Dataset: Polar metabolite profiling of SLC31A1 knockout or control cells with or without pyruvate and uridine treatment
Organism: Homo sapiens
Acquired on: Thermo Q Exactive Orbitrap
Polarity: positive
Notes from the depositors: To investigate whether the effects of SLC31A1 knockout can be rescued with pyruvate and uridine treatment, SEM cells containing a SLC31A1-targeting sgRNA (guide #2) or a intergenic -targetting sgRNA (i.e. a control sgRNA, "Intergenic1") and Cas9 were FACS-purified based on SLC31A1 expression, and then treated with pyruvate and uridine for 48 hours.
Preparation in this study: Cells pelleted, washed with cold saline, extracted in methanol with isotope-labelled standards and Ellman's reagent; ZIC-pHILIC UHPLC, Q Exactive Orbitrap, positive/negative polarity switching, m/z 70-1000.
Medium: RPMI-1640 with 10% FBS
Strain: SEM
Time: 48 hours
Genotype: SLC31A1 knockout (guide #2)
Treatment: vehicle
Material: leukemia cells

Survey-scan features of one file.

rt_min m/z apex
14.11 179.090 4.5e4
14.11 714.470 4.4e4
14.11 779.328 4.1e4
14.11 248.123 3.2e4
14.13 175.125 1.6e5
14.13 207.109 1.2e5
14.13 175.129 9.7e4
14.13 710.072 5.5e4
14.13 229.091 4.9e4
14.13 122.084 3.9e4
14.13 277.200 3.5e4
14.13 827.916 3.2e4
14.13 391.051 2.9e4
14.13 87.079 2.7e4
14.16 138.105 1.2e5
14.16 185.119 1.0e5
14.16 175.059 8.2e4
14.16 227.183 4.0e4
14.16 294.226 3.7e4
14.16 175.147 2.7e4
14.16 166.086 2.6e4
14.18 218.186 5.9e4
14.18 185.165 3.5e4
14.18 214.180 3.4e4
14.18 150.027 3.3e4
14.21 198.185 2.7e4
14.21 193.159 2.7e4
14.24 146.165 3.5e5
14.24 128.953 3.2e5
14.24 249.108 2.3e5
14.24 221.003 2.0e5
14.24 143.081 6.6e4
14.24 185.136 6.4e4
14.24 232.081 6.1e4
14.24 219.097 6.0e4
14.24 186.076 3.9e4
14.24 183.077 3.9e4
14.24 214.071 3.6e4
14.24 204.087 3.4e4
14.24 158.081 3.3e4
14.24 159.076 3.2e4
14.24 127.087 2.9e4
14.24 125.107 2.6e4
14.26 521.063 1.2e5
14.26 227.212 2.7e4
14.29 118.086 3.5e5
14.29 165.070 3.2e4
14.29 153.091 2.6e4
14.34 95.060 3.0e4
14.37 175.113 9.2e4
14.37 97.991 3.1e4
14.37 509.076 2.6e4
14.39 779.603 4.8e4
14.39 289.248 3.1e4
14.39 156.149 2.7e4
14.42 526.104 8.2e4
14.42 531.059 3.7e4
14.44 198.149 3.3e4
14.44 127.050 2.6e4
14.52 710.215 2.6e4
14.55 419.061 3.7e4
14.57 175.090 4.8e4
14.57 212.165 3.9e4
14.60 189.135 6.8e4
14.60 313.143 4.5e4
14.65 142.123 3.1e4
14.65 429.999 3.0e4
14.70 456.937 1.1e5
14.73 113.107 2.2e5
14.75 111.092 2.0e5
14.75 618.069 3.0e4
14.81 257.933 7.4e4
14.81 262.888 2.7e4
14.83 273.254 2.8e4
14.86 827.918 2.7e4
14.91 200.165 3.2e4
14.99 505.063 5.4e4
14.99 714.720 2.7e4
15.01 172.133 1.2e5
15.04 284.196 5.5e4
15.04 296.045 2.6e4
15.06 714.555 3.4e4
15.14 798.993 6.6e4
15.14 498.109 5.6e4
15.17 552.101 2.8e4
15.19 123.040 2.5e5
15.19 128.953 2.3e5
15.19 503.064 2.8e4
15.30 146.165 2.9e5
15.37 118.086 2.9e5
15.50 710.216 3.2e4
15.61 185.092 3.9e5
15.61 221.003 2.2e5
15.61 440.942 1.8e5
15.61 249.108 1.3e5
15.61 242.985 1.1e5
15.61 141.066 8.8e4
15.61 231.097 7.5e4
15.61 203.103 6.9e4
15.61 216.086 6.6e4
15.61 143.081 6.5e4
15.61 234.918 6.4e4
15.61 201.087 5.7e4
15.61 445.977 5.6e4
15.61 186.076 4.9e4
15.61 181.008 4.1e4
15.61 232.081 3.8e4
15.61 213.087 3.6e4
15.61 274.910 3.4e4
15.61 211.019 2.8e4
15.61 159.076 2.5e4
15.71 118.086 3.1e5
15.84 83.060 2.8e5
15.94 118.086 3.3e5
16.05 83.060 2.5e5
16.07 180.044 1.1e5
16.07 552.101 4.5e4
16.07 141.051 3.9e4
16.07 709.786 3.0e4
16.12 346.981 4.0e4
16.20 118.086 3.1e5
16.20 400.886 4.4e4
16.20 353.954 2.8e4
16.23 128.953 3.1e5
16.23 334.960 3.1e4
16.25 162.087 2.6e4
16.31 220.925 3.1e4
16.33 311.944 3.0e4
16.36 176.103 3.2e5
16.36 118.086 3.1e5
16.36 83.060 2.6e5
16.36 132.065 2.0e5
16.43 89.107 1.3e5
16.43 274.994 8.0e4
16.43 280.983 4.5e4
16.46 139.018 9.2e4
16.49 370.980 3.0e4
16.51 304.899 3.0e4
16.51 710.215 2.7e4
16.56 208.154 3.8e4
16.59 352.970 3.0e4
16.64 182.077 1.5e5
16.64 293.004 4.1e4
16.64 298.993 2.8e4
16.67 158.165 2.5e5
16.67 278.902 3.4e4
16.69 163.071 1.2e5
16.77 118.086 3.0e5
16.77 164.103 2.2e5
16.77 256.983 3.9e4
16.82 440.942 4.1e4
16.82 575.086 2.7e4
16.90 322.909 5.2e4
16.95 118.086 2.7e5
16.95 188.092 3.9e4
16.95 709.786 3.2e4
16.98 198.001 4.6e4
16.98 145.170 2.8e4
17.00 378.899 4.8e4
17.03 142.948 5.6e4
17.03 367.092 2.8e4
17.06 89.107 1.8e5
17.06 351.936 9.7e4
17.08 452.880 6.3e4
17.11 393.946 6.7e4
17.13 123.055 1.0e5
17.13 140.959 3.3e4
17.13 710.073 2.7e4
17.16 315.969 6.8e4
17.16 273.960 4.6e4
17.21 375.936 7.8e4
17.21 239.027 4.4e4
17.21 122.006 4.0e4
17.21 244.932 3.7e4
17.24 143.040 1.6e5
17.24 161.050 1.4e5
17.24 297.959 7.4e4
17.24 390.876 2.6e4
17.26 83.060 2.4e5
17.26 163.033 3.7e4
17.29 197.017 9.1e4
17.29 135.076 5.8e4
17.32 221.017 7.1e4
17.32 438.840 5.3e4
17.32 137.050 3.6e4
17.32 219.983 2.8e4
17.34 374.902 1.8e5
17.34 179.060 6.0e4
17.34 119.040 4.0e4
17.34 203.956 3.0e4
17.37 422.865 4.4e4
17.37 709.929 3.8e4
17.37 344.891 3.0e4
17.37 400.855 3.0e4
17.39 72.081 1.9e5
17.39 296.925 1.1e5
17.39 184.920 5.3e4
17.39 315.174 4.4e4
17.39 378.873 4.3e4
17.39 418.892 4.3e4
